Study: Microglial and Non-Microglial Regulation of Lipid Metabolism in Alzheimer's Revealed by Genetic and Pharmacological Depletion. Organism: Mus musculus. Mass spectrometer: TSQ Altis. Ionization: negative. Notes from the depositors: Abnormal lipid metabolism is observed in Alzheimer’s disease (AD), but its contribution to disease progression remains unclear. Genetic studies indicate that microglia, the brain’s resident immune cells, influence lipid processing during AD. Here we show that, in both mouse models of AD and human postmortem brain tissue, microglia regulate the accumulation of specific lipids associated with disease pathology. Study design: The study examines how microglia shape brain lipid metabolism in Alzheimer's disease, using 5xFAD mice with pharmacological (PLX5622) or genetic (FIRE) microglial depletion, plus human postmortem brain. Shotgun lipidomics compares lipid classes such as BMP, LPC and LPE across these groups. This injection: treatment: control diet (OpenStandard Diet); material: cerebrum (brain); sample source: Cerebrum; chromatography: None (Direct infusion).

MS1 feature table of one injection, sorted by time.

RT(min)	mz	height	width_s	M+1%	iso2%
0.35	566.1	7.3e4	4	-	-
0.35	997.5	7.3e4	5	-	-
0.35	987.0	7.2e4	5	-	-
0.35	609.8	5.9e4	3	-	-
0.35	910.9	5.7e4	7	-	-
0.36	525.0	2.3e5	7	-	-
0.36	533.3	2.2e5	4	-	-
0.36	596.0	1.4e5	4	-	-
0.36	717.7	1.3e5	2	-	-
0.36	554.3	1.3e5	3	-	-
0.36	827.7	1.1e5	4	-	-
0.36	997.0	7.0e4	6	-	-
0.36	604.1	6.5e4	2	-	-
0.37	947.8	4.5e4	3	-	-
0.38	785.2	1.5e5	7	-	-
0.38	931.7	6.0e4	3	-	-
0.38	570.1	8.6e4	4	-	-
0.38	952.8	4.6e4	3	-	-
0.39	542.3	8.9e4	3	-	-
0.39	677.0	8.1e4	6	-	-
0.39	978.0	5.9e4	7	-	-
0.39	957.2	5.0e4	5	-	-
0.39	934.2	2.5e4	4	-	-
0.40	950.2	7.1e4	6	-	-
0.40	604.5	6.9e4	3	-	-
0.41	661.4	8.3e4	5	-	-
0.41	917.8	6.0e4	3	-	-
0.41	584.1	5.9e4	5	-	-
0.41	670.0	4.5e4	3	-	-
0.42	532.1	6.1e4	7	-	-
0.42	938.4	5.8e4	3	-	-
0.42	916.0	2.3e4	3	-	-
0.43	799.9	9.5e4	2	-	-
0.43	627.1	8.6e4	5	-	-
0.43	542.5	6.6e4	2	-	-
0.43	692.4	6.2e4	5	-	-
0.43	999.2	5.2e4	6	-	-
0.43	618.2	4.3e4	6	-	-
0.43	998.0	4.2e4	4	-	-
0.43	651.8	3.5e4	3	-	-
0.43	611.6	7.1e4	3	-	-
0.43	649.1	5.9e4	2	-	-
0.43	831.1	3.6e4	4	-	-
0.43	987.3	3.5e4	4	-	-
0.44	916.8	5.2e4	6	-	-
0.44	923.2	4.8e4	4	-	-
0.45	672.1	7.8e4	7	-	-
0.46	676.3	1.2e5	2	-	-
0.48	924.6	4.8e4	4	-	-
